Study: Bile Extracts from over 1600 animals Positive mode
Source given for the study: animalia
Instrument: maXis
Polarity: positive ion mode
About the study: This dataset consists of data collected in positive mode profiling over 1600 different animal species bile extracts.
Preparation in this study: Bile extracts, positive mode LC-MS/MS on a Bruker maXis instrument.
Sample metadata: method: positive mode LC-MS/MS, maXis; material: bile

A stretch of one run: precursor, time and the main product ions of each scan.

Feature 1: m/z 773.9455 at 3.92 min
mz|I(rel)
462.2655|10000
480.2760|4180
463.2689|2947
498.2870|2876
337.2515|1508
481.2798|1313
516.2974|1055
464.2667|934
499.2904|914
482.2768|389

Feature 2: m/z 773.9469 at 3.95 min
mz|I(rel)
462.2658|10000
480.2762|4187
463.2696|2971
498.2870|2825
337.2514|1554
481.2795|1309
516.2971|991
464.2662|884
499.2896|854
338.2552|407

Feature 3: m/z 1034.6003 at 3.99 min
mz|I(rel)
462.2657|10000
480.2762|4900
498.2863|3398
463.2690|3208
481.2794|1537
516.2971|1295
337.2509|1193
499.2899|1108
1031.5942|958
464.2669|952

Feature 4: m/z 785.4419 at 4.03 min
mz|I(rel)
462.2663|10000
538.2805|8579
480.2781|3906
463.2650|2861
539.2850|2695
520.2684|2554
498.2877|2111
337.2520|2061
481.2800|1203
413.2632|1123

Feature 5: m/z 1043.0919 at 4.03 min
mz|I(rel)
538.2810|10000
498.2878|9473
462.2663|7393
480.2756|7100
516.2973|5845
1031.5929|5742
1032.5992|3486
539.2821|3347
499.2957|2487
463.2693|2245

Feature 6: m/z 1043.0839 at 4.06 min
mz|I(rel)
538.2810|10000
498.2878|8018
480.2766|7207
462.2665|7202
516.2976|5249
1031.5923|4819
1032.5964|3337
539.2858|3311
499.2892|2345
481.2822|1803

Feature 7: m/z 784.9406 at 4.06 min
mz|I(rel)
462.2660|10000
538.2797|9771
480.2787|3984
539.2831|2957
463.2685|2573
520.2675|2246
498.2869|2190
337.2512|1953
502.2582|1235
540.2822|1215

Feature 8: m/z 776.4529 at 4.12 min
mz|I(rel)
462.2659|10000
480.2759|4146
463.2692|3044
498.2866|2605
337.2516|1755
481.2801|1401
516.2963|958
464.2671|952
499.2911|860
338.2558|461

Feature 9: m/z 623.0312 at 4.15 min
mz|I(rel)
540.0057|10000
623.0316|9811
477.9892|3944
558.0171|3383
475.9933|2407
393.9695|2341
455.9875|2142
413.9760|1574
415.9719|1375
331.9528|1139

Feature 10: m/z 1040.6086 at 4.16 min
mz|I(rel)
538.2806|10000
498.2862|8926
462.2674|7749
480.2755|7148
1031.5944|6318
516.2980|6206
1032.5978|3909
539.2849|2988
499.2917|2769
463.2676|2651

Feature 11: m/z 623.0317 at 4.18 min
mz|I(rel)
540.0050|10000
623.0319|9696
477.9878|3602
558.0170|3271
475.9942|2354
393.9707|2188
455.9866|2030
413.9772|1529
541.0104|1303
415.9708|1285

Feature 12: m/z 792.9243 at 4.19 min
mz|I(rel)
462.2672|10000
480.2789|3240
463.2690|3223
337.2534|1945
498.2845|1840
538.2798|1533
464.2686|1015
481.2687|768
499.2946|714
319.2440|660

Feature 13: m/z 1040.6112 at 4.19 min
mz|I(rel)
538.2791|10000
498.2870|7275
480.2774|6367
462.2656|5757
516.2989|4839
1031.5948|4536
1032.5997|2761
539.2809|2649
499.2888|2400
481.2797|2056

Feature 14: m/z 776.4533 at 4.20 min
mz|I(rel)
462.2656|10000
480.2760|4053
463.2689|3154
498.2865|2615
337.2514|1682
481.2807|1384
464.2677|974
516.2972|965
499.2910|885
482.2781|459

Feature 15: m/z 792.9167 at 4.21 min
mz|I(rel)
462.2669|10000
463.2697|3950
480.2778|3816
337.2499|2089
498.2914|2020
538.2802|2013
500.2192|1545
464.2624|1438
554.2489|1005
516.2944|901

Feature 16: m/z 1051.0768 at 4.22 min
mz|I(rel)
538.2789|10000
462.2656|9082
498.2856|7407
480.2782|6265
516.3009|5439
1031.5861|3345
499.2911|2737
463.2696|2510
1032.5902|2255
481.2818|2067

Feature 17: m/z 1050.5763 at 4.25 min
mz|I(rel)
538.2790|10000
462.2674|8252
498.2866|7661
480.2770|6875
516.3017|6055
463.2680|3149
1031.6035|2747
481.2793|2369
1032.5980|2251
539.2840|2188

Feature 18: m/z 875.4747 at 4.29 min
mz|I(rel)
360.1834|10000
273.1506|8462
255.1423|3311
227.1470|2842
209.1372|2162
462.2708|2059
361.1848|2039
274.1557|1196
158.0441|1183
221.1536|873

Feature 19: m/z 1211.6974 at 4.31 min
mz|I(rel)
360.1806|10000
498.2897|9854
1031.5917|7842
516.3011|7222
462.2646|7051
480.2789|5859
875.4745|4365
538.2692|3816
1032.5979|3506
499.2844|2925

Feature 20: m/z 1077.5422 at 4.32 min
mz|I(rel)
462.2665|10000
480.2777|4434
463.2717|2883
498.2908|2607
337.2562|1404
560.2583|1152
516.2978|1151
481.2849|978
499.2939|797
464.2690|629

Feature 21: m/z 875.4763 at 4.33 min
mz|I(rel)
360.1823|10000
273.1523|6235
462.2606|4458
255.1394|2869
463.2664|2634
227.1433|2006
209.1367|1711
464.2739|1461
337.2508|1387
361.1860|1376

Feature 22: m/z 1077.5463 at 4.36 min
mz|I(rel)
462.2662|10000
480.2791|4553
463.2702|3684
498.2857|2444
560.2558|1949
481.2837|1453
538.2819|1138
516.2993|977
337.2507|898
561.2613|897

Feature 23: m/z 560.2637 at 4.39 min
mz|I(rel)
560.2646|10000
554.2484|1605
159.0780|1254
199.0711|1236
558.2374|1177
209.1351|1160
145.1061|1055
127.0536|1031
208.0639|996
153.0621|867

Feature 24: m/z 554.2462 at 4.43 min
mz|I(rel)
554.2456|10000
184.0755|2279
536.2305|947
126.0250|778
537.2423|561
518.2224|508
199.1482|472
262.1051|432
538.2322|415
319.2473|396

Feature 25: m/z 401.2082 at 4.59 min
mz|I(rel)
240.1967|10000
209.1357|8457
401.2107|4746
194.1900|4131
298.1863|3950
111.0291|1897
192.1761|1466
241.1993|1265
180.1737|1249
264.1982|1229

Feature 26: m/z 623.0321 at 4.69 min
mz|I(rel)
540.0065|10000
623.0320|9728
477.9883|3794
558.0154|3385
475.9949|2434
393.9716|2278
455.9878|1913
413.9747|1522
415.9716|1226
541.0076|1188

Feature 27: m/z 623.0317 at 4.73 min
mz|I(rel)
540.0049|10000
623.0314|9573
477.9892|3561
558.0173|3446
475.9919|2356
393.9687|2320
455.9869|1996
413.9767|1356
415.9715|1333
541.0078|1256

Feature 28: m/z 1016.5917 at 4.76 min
mz|I(rel)
464.2813|10000
462.2647|4624
465.2830|2803
500.3021|2261
482.2893|2144
522.2859|1641
480.2777|1625
463.2677|1384
498.2858|1241
466.2831|712

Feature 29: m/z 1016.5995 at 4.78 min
mz|I(rel)
464.2805|10000
462.2668|5322
465.2849|2976
482.2914|2412
500.3044|2216
463.2685|1730
480.2774|1627
498.2898|1024
337.2516|917
522.2865|906

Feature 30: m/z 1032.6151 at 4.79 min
mz|I(rel)
464.2808|10000
465.2853|2876
500.3036|2581
482.2917|2512
462.2668|2198
501.3040|830
466.2822|793
483.2920|759
463.2680|754
480.2757|622

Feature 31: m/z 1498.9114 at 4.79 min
mz|I(rel)
500.3034|10000
464.2786|4551
482.2923|3772
999.6025|3401
501.3012|2184
344.1874|1403
483.2975|1378
462.2731|1192
1000.6165|1192
498.2858|1091

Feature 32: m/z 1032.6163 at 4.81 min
mz|I(rel)
464.2809|10000
465.2847|3123
462.2679|2737
500.3042|2588
482.2921|2412
466.2814|800
501.3062|742
463.2715|734
483.2977|671
480.2763|647

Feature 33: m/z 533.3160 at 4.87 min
mz|I(rel)
399.3242|10000
381.3098|4797
184.0744|4343
400.3290|2981
363.3050|2406
253.1933|1515
462.2820|1505
255.2124|1483
417.3291|1378
382.3140|1318

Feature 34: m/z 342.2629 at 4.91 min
mz|I(rel)
209.1364|10000
342.2605|6763
199.1709|5078
144.1027|4670
240.1958|4502
283.1925|3950
181.1587|3721
219.0806|3340
97.0139|2571
111.0277|2236

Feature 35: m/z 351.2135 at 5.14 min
mz|I(rel)
351.2147|10000
349.2243|1107
332.2654|966
349.3305|917
331.2034|812
183.0601|756
175.1190|735
349.1859|693
184.0736|602
306.1803|595

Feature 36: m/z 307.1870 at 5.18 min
mz|I(rel)
307.1880|10000
274.2164|6084
305.1741|4568
246.2261|3477
305.1355|2030
275.2146|1924
288.2242|1340
197.1334|955
276.1836|901
247.2070|712

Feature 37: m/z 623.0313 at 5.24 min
mz|I(rel)
540.0065|10000
623.0320|9286
477.9906|4169
558.0172|3493
393.9709|2358
475.9947|2253
455.9854|2054
413.9768|1753
415.9723|1275
331.9544|1198

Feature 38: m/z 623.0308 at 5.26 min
mz|I(rel)
540.0063|10000
623.0318|9862
558.0180|3735
477.9906|3558
475.9924|2527
393.9711|2363
455.9879|2025
413.9768|1563
415.9707|1496
541.0112|1242

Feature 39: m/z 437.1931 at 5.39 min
mz|I(rel)
437.1949|10000
435.2396|1165
117.0654|822
253.1951|789
131.0863|776
225.1526|770
434.3321|743
107.0873|730
184.0730|730
110.0800|677

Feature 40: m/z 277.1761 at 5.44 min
mz|I(rel)
277.1768|10000
233.1993|7311
120.0801|6194
105.0691|4163
218.1079|3442
133.0996|3345
103.0173|3279
191.0939|2983
102.0239|2820
166.0911|2689

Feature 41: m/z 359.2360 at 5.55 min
mz|I(rel)
285.1949|10000
359.2392|4941
286.1978|1990
147.0577|1973
219.0759|1154
173.0719|1077
233.0903|768
146.0573|655
147.0353|463
344.3256|459

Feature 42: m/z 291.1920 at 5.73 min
mz|I(rel)
291.1902|10000
149.1231|1030
121.0644|458
162.1211|423
106.0740|333
234.2170|333
261.1993|333
260.1888|329
119.0751|325
219.1821|317

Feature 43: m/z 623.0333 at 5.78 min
mz|I(rel)
540.0072|10000
623.0332|9047
477.9906|4263
558.0167|3064
393.9688|2135
475.9932|2135
455.9859|1760
415.9732|1532
413.9782|1524
541.0080|1243

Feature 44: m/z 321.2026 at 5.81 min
mz|I(rel)
321.2021|10000
304.2376|1318
319.2063|975
168.1096|854
182.0808|751
184.0623|711
290.1071|695
136.0415|679
240.1422|671
288.2199|655

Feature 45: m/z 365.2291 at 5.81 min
mz|I(rel)
365.2270|10000
363.2115|718
306.2050|489
334.2869|423
184.0721|392
114.0739|335
363.2738|317
318.2603|290
308.2696|284
143.0896|278

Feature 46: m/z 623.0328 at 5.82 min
mz|I(rel)
623.0309|10000
540.0051|9841
477.9860|4133
558.0143|3749
393.9674|2508
455.9895|2362
475.9857|1930
413.9794|1783
415.9705|1361
331.9520|1230

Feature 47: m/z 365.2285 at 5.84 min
mz|I(rel)
365.2277|10000
363.2515|2112
334.2850|1660
363.2171|1633
297.2597|769
199.1420|587
227.1846|587
335.2908|587
302.1726|580
362.3270|580

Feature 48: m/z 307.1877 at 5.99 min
mz|I(rel)
305.3017|10000
307.1887|3909
304.3059|1942
288.1882|699
107.0736|558
184.0820|548
174.0761|538
261.1367|454
147.1113|449
305.1265|439

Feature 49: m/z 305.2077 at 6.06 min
mz|I(rel)
305.2040|10000
135.1045|1464
289.2213|1015
191.1855|710
225.2272|696
213.9764|522
159.0792|514
275.1451|507

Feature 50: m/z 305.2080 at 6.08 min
mz|I(rel)
305.2053|10000
135.1046|2169
137.1007|1664
204.1684|1486
189.0878|1337
95.0809|1173
121.0919|1132
123.0805|1118
147.1143|1118
120.0835|1105

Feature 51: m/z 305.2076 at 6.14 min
mz|I(rel)
305.2046|10000
121.0906|2553
120.0782|1490
105.0676|904
107.0733|904
95.0876|821
176.1481|786
177.0944|780
204.1832|593
162.1314|580

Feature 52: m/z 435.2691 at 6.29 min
mz|I(rel)
432.3881|10000
184.0761|7346
433.2607|6284
432.3482|4545
189.0929|3688
209.0740|3423
197.0839|3335
135.1289|3305
123.0785|3009
215.1480|2922

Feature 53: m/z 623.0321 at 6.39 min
mz|I(rel)
623.0320|10000
540.0046|9443
477.9878|3878
558.0175|3432
393.9688|2154
475.9895|1910
455.9879|1864
413.9785|1556
331.9544|1473
415.9720|1293

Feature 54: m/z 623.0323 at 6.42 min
mz|I(rel)
540.0055|10000
623.0314|9182
477.9851|3565
558.0174|3560
455.9901|1949
393.9718|1799
475.9943|1694
415.9716|1650
541.0102|1370
331.9575|1352

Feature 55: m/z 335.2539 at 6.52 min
mz|I(rel)
333.3329|10000
332.3304|2069
335.2518|883
333.2499|539
316.2771|424
275.2023|370
135.1054|307
317.2225|278
317.2650|272
304.1812|249

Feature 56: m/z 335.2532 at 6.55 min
mz|I(rel)
333.3334|10000
332.3353|2310
335.2521|1534
184.0771|615
333.2419|535
288.2030|508
317.2969|503
251.0451|492
271.1629|492
109.1056|460

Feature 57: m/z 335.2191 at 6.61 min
mz|I(rel)
333.3323|10000
335.2236|3140
332.3304|2371
107.0828|616
276.2239|605
319.2647|561
300.1970|426
302.2309|421
332.2737|392
265.0934|387

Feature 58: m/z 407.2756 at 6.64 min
mz|I(rel)
407.2737|10000
405.2623|4810
184.0714|1847
264.2610|751
167.0652|653
293.2098|551
100.0796|487
315.2008|473
135.1116|468
209.1151|424

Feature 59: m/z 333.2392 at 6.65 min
mz|I(rel)
333.2394|10000
109.1031|586
120.0843|529
175.1456|462
149.1274|457
270.2245|413
189.1175|404
331.2224|365
113.0950|351
177.0395|351

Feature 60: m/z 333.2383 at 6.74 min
mz|I(rel)
333.2398|10000
135.1179|964
149.0222|519
119.0526|464
175.0610|446
331.1729|427
301.1620|415
103.0561|409
